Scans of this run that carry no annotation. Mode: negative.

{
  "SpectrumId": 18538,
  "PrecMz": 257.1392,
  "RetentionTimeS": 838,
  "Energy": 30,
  "mz": [57.035,59.014,60.936,87.009,104.041,153.093,160.194,257.141],
  "y": [51.0,39.5,27.7,67.6,22.9,64.6,27.7,100.0]
}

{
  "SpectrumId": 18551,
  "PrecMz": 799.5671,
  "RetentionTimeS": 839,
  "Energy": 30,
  "mz": [119.097,256.234,267.232,268.237,269.249,270.252,281.016,281.248,282.253,295.263,296.269,307.123,333.789,407.475,606.690,646.428,717.529,799.576],
  "y": [8.3,9.7,55.5,35.1,18.5,14.8,8.1,100.0,57.3,64.9,39.1,8.1,8.8,9.8,9.7,9.8,29.3,42.9]
}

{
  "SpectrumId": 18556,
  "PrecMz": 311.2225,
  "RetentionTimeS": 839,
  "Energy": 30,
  "mz": [223.207,311.223],
  "y": [71.8,100.0]
}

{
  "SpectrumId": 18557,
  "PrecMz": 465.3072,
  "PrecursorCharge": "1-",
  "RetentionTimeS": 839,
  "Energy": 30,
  "mz": [54.354,59.014,60.733,61.988,170.832],
  "y": [24.0,100.0,22.1,28.3,23.6]
}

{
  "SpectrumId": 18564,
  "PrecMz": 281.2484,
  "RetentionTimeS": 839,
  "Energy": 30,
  "mz": [281.141,281.182,281.249,281.330],
  "y": [0.7,1.3,100.0,0.8]
}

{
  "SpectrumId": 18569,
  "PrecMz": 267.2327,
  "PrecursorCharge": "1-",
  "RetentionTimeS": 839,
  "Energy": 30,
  "mz": [64.967,267.234],
  "y": [7.5,100.0]
}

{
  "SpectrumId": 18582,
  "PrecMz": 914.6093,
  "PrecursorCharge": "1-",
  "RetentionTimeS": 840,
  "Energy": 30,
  "mz": [141.017,526.966,631.455,683.092],
  "y": [100.0,8.2,8.3,9.5]
}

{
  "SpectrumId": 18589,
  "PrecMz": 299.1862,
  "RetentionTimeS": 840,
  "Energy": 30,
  "mz": [59.014,87.008,94.026,113.061,217.003,299.190],
  "y": [74.3,36.8,27.1,25.2,94.7,100.0]
}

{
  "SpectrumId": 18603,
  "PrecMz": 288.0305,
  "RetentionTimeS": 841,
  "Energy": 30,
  "mz": [59.014,185.963,203.972,227.973,228.980],
  "y": [100.0,4.7,13.4,11.8,4.4]
}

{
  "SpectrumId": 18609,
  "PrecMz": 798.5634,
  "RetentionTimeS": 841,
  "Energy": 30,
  "mz": [111.944,171.926,184.910,218.875,221.743,253.218,255.234,267.232,269.249,281.248,283.266,293.250,295.264,716.531],
  "y": [7.3,6.7,6.2,7.4,6.9,28.5,12.3,48.7,15.4,100.0,7.8,20.7,44.8,29.5]
}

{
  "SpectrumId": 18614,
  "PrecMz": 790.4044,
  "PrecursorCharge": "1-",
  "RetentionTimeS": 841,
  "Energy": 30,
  "mz": [85.271,96.488,334.449,737.832],
  "y": [82.8,97.9,100.0,91.0]
}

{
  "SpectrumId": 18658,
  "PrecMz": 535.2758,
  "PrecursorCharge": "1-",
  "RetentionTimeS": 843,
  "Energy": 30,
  "mz": [57.907,59.014,62.033,401.169],
  "y": [70.7,100.0,70.5,68.2]
}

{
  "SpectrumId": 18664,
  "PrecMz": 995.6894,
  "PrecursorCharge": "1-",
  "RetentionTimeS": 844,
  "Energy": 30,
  "mz": [524.431,995.694],
  "y": [7.1,100.0]
}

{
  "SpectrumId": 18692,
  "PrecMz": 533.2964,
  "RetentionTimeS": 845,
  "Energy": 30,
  "mz": [59.014,97.065,113.061,219.170,451.888],
  "y": [87.5,72.5,100.0,81.7,90.6]
}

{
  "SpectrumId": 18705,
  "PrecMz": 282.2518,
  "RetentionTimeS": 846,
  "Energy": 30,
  "mz": [83.050,94.038,254.816,282.252],
  "y": [9.3,7.4,6.6,100.0]
}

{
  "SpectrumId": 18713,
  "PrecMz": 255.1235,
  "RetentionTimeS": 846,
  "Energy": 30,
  "mz": [119.891,255.123],
  "y": [86.7,100.0]
}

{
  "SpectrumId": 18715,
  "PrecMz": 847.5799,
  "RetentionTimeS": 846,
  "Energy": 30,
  "mz": [107.976,267.233,268.236,269.238,270.243,295.265,296.268,297.270,298.276,421.098,701.770,702.463,771.572,772.579,773.582],
  "y": [6.6,86.8,100.0,55.5,10.6,59.4,80.8,49.0,8.6,8.4,6.1,6.2,11.1,17.7,50.0]
}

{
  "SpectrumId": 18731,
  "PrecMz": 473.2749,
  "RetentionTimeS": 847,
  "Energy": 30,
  "mz": [59.014,87.009,125.154,163.109],
  "y": [100.0,29.1,26.6,22.1]
}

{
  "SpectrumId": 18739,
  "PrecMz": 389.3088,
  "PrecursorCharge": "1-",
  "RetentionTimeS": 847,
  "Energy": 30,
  "mz": [59.014,87.009,99.046,118.905],
  "y": [100.0,10.0,5.9,4.3]
}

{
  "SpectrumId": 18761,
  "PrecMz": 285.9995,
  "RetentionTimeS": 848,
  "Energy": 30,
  "mz": [59.014,267.193],
  "y": [100.0,19.0]
}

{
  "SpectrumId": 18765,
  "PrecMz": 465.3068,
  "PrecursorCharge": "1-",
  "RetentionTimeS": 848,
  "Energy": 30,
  "mz": [59.014,61.988,248.114,268.705,292.124,368.959],
  "y": [100.0,30.3,25.4,23.6,22.9,23.8]
}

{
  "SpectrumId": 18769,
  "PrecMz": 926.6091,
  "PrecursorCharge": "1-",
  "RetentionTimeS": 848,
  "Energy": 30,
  "mz": [141.017],
  "y": [100.0]
}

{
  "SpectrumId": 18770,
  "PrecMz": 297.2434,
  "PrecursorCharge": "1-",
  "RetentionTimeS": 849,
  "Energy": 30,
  "mz": [215.091,297.243],
  "y": [4.2,100.0]
}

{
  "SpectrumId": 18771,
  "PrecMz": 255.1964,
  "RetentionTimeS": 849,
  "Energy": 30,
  "mz": [173.045,255.197],
  "y": [8.8,100.0]
}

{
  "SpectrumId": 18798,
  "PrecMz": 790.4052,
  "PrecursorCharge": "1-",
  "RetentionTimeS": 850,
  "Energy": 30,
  "mz": [110.132,166.912,397.326,495.165],
  "y": [100.0,83.1,93.9,90.3]
}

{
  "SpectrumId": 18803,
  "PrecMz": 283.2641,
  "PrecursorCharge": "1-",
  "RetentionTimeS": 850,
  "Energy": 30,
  "mz": [239.165,283.264],
  "y": [0.5,100.0]
}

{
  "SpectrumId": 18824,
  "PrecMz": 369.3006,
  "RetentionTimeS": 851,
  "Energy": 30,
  "mz": [57.909,59.014,64.892,311.909,369.305],
  "y": [19.2,44.9,19.6,19.9,100.0]
}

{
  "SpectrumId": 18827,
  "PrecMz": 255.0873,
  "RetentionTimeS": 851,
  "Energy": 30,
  "mz": [87.008],
  "y": [100.0]
}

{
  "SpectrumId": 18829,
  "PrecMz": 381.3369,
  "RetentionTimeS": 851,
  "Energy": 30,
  "mz": [54.647,97.848,133.939,176.629,270.169],
  "y": [92.9,100.0,87.0,75.6,82.1]
}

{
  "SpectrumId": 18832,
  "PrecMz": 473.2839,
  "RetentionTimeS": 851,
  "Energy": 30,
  "mz": [59.014,87.009,130.913,253.312,473.282],
  "y": [30.7,10.4,6.5,7.1,100.0]
}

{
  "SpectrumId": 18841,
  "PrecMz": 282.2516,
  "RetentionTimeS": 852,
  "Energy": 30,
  "mz": [51.102,91.994,99.658,100.284,128.396,279.640,282.251],
  "y": [5.6,6.2,5.7,5.7,6.3,5.6,100.0]
}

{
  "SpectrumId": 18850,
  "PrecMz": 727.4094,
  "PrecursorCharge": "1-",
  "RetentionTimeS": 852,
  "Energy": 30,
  "mz": [120.583,139.751,199.824,279.230,301.168],
  "y": [33.4,32.2,35.9,32.7,100.0]
}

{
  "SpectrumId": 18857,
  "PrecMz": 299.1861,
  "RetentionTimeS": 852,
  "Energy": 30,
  "mz": [59.014,87.009,103.063,157.184,217.004,299.189],
  "y": [69.0,53.9,27.3,28.5,100.0,67.0]
}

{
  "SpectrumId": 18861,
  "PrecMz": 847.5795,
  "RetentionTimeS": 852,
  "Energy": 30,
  "mz": [242.921,267.232,268.237,283.266,295.265,296.269,297.272,303.234,842.259],
  "y": [16.7,38.7,42.5,32.8,28.8,30.8,21.9,100.0,18.0]
}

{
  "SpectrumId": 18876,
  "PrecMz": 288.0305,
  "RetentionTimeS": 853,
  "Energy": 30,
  "mz": [59.014,185.963,203.973,227.973],
  "y": [100.0,4.5,11.2,12.1]
}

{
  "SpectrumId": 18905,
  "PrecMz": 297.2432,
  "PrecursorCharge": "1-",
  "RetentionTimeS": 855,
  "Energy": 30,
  "mz": [71.982,297.243],
  "y": [4.1,100.0]
}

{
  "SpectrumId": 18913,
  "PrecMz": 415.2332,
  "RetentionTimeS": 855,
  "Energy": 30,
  "mz": [50.617,59.014,61.670,87.009,93.304,94.544,130.233,143.072,155.754,340.445],
  "y": [15.9,100.0,18.4,22.6,16.8,16.0,15.0,18.4,16.6,14.9]
}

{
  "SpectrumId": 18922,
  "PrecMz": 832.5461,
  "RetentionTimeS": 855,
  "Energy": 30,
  "mz": [168.043,255.232,257.227,269.247,281.249,295.264,301.217,466.329,750.542,758.576,759.422,759.602],
  "y": [34.7,8.0,5.6,8.0,12.2,15.2,23.4,4.9,10.0,7.2,3.2,100.0]
}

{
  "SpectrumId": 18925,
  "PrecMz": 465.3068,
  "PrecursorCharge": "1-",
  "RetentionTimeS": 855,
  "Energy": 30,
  "mz": [59.014,73.985,405.290,429.894],
  "y": [100.0,27.3,29.5,27.9]
}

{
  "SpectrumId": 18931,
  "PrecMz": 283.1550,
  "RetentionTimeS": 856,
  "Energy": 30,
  "mz": [83.050,283.157],
  "y": [100.0,87.8]
}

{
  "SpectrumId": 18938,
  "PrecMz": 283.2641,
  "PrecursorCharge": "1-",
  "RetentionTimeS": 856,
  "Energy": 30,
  "mz": [83.050,283.264],
  "y": [0.7,100.0]
}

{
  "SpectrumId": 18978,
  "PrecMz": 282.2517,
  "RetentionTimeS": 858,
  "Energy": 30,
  "mz": [115.901,118.921,155.027,282.252],
  "y": [5.4,5.3,5.1,100.0]
}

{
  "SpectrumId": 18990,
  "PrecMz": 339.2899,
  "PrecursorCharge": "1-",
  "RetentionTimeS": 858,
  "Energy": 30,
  "mz": [221.972,339.290],
  "y": [7.9,100.0]
}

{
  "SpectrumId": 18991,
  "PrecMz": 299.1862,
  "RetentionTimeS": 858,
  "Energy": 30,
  "mz": [57.035,57.071,59.010,59.014,64.913,87.009,158.174,217.004,299.190],
  "y": [47.8,30.4,31.9,100.0,28.4,38.7,32.6,86.9,79.4]
}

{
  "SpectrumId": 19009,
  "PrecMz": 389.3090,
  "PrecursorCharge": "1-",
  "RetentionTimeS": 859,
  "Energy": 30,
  "mz": [59.014,87.009,235.136,345.901],
  "y": [100.0,6.0,4.0,4.0]
}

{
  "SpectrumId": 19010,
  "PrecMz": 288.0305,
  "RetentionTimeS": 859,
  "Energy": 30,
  "mz": [59.014,185.963,203.973,227.973,228.981],
  "y": [100.0,4.5,11.2,14.5,4.2]
}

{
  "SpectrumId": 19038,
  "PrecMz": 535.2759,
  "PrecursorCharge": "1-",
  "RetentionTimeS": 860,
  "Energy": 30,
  "mz": [59.014,61.988,65.084,97.066,136.927,379.747],
  "y": [91.5,96.1,63.5,100.0,65.2,64.2]
}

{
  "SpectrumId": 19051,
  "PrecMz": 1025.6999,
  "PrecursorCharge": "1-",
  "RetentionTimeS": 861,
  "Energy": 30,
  "mz": [113.969,114.079,212.032,433.880,1025.701],
  "y": [4.7,1.7,2.6,1.4,100.0]
}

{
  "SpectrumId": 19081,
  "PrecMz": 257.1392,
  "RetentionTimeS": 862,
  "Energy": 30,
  "mz": [59.014,74.928,87.009,97.067,99.045,117.956,137.060,153.091,155.071,169.825,213.113,257.141],
  "y": [51.4,27.3,78.7,35.5,29.5,28.9,32.1,45.7,33.1,37.5,37.4,100.0]
}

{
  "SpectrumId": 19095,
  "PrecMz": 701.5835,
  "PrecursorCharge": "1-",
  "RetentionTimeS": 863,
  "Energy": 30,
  "mz": [88.428,96.924,136.783,140.012,144.671],
  "y": [80.5,90.0,76.5,100.0,92.1]
}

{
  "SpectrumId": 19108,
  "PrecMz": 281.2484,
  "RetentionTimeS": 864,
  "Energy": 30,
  "mz": [87.009,281.249],
  "y": [0.5,100.0]
}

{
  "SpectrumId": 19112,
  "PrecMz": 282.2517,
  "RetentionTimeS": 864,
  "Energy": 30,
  "mz": [59.014,197.808,201.026,282.251],
  "y": [7.1,6.3,7.5,100.0]
}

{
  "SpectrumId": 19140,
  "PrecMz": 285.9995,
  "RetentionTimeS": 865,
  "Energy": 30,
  "mz": [59.014],
  "y": [100.0]
}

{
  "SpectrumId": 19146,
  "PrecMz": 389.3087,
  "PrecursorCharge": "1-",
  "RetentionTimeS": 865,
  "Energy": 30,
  "mz": [54.706,59.014,73.030,82.452,84.767,273.190],
  "y": [4.8,100.0,4.9,4.1,4.3,4.6]
}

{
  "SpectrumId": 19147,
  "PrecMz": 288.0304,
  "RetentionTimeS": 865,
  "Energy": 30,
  "mz": [59.014,185.963,203.973,227.973,228.980],
  "y": [100.0,4.1,13.3,14.9,4.6]
}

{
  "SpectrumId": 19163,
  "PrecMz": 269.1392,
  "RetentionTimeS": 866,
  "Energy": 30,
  "mz": [65.703],
  "y": [100.0]
}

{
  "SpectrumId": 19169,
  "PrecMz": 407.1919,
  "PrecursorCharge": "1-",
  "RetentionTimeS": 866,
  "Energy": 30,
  "mz": [59.014,309.752,372.652,407.195],
  "y": [100.0,77.9,69.7,98.6]
}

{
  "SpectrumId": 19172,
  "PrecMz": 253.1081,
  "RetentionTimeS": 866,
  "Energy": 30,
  "mz": [119.947,209.155],
  "y": [20.5,100.0]
}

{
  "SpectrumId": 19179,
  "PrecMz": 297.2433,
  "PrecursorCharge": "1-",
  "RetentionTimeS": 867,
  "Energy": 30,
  "mz": [59.014,297.243],
  "y": [6.6,100.0]
}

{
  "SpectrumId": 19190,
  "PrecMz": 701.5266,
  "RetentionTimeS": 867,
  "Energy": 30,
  "mz": [78.959,121.104,140.012,210.086,544.911,577.169],
  "y": [45.9,33.4,100.0,31.5,39.7,33.3]
}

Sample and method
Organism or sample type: Caenorhabditis elegans
Acquired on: Thermo Orbitrap ID-X Tribrid
Sample: genotype: osm-8(dr170) mutant; time: day 1 adult; medium: NGM plates with OP50, 51 mM NaCl; material: whole worms (day 1 adults); method: negative mode lipidomics, C18; sample source: C.Elegans tissue
Project: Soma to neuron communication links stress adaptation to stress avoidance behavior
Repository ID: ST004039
